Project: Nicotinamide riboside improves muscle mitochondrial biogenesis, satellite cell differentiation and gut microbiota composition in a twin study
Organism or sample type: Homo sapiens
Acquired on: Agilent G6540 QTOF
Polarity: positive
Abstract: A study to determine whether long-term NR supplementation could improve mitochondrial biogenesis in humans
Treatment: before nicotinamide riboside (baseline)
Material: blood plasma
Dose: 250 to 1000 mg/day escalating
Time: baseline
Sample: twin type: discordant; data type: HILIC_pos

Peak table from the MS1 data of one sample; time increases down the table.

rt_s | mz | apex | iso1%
287 | 1043.799 | 8.2e2 | -
287 | 1247.257 | 6.3e2 | -
287 | 1213.266 | 5.7e2 | -
287 | 1077.291 | 5.3e2 | -
287 | 1281.247 | 5.0e2 | -
287 | 873.326 | 4.1e2 | -
287 | 1348.735 | 1.1e3 | -
287 | 1315.750 | 7.7e2 | -
287 | 1179.271 | 6.1e2 | -
287 | 1519.208 | 5.9e2 | 115
287 | 1553.206 | 4.8e2 | -
287 | 1248.757 | 4.4e2 | -
287 | 487.362 | 4.1e2 | -
288 | 1144.779 | 1.3e3 | -
288 | 1417.223 | 6.0e2 | -
288 | 975.303 | 5.8e2 | 161
288 | 907.322 | 4.7e2 | -
288 | 157.133 | 4.5e2 | -
288 | 1043.298 | 7.3e2 | -
288 | 1275.747 | 3.8e2 | -
289 | 290.157 | 5.7e2 | -
289 | 744.844 | 4.7e2 | -
289 | 880.826 | 4.4e2 | -
289 | 395.351 | 4.3e2 | -
290 | 224.127 | 1.3e3 | -
290 | 288.287 | 1.1e3 | -
290 | 439.382 | 6.7e2 | -
290 | 1372.699 | 6.1e2 | -
290 | 1440.684 | 5.0e2 | -
290 | 557.444 | 4.4e2 | -
290 | 317.193 | 4.4e2 | -
290 | 1152.771 | 4.3e2 | -
290 | 261.129 | 4.2e2 | -
290 | 1084.789 | 4.0e2 | -
290 | 409.366 | 3.9e2 | -
290 | 1508.671 | 3.9e2 | -
290 | 1105.769 | 3.8e2 | -
290 | 1016.802 | 3.7e2 | -
290 | 1032.768 | 9.9e2 | -
290 | 540.440 | 8.6e2 | -
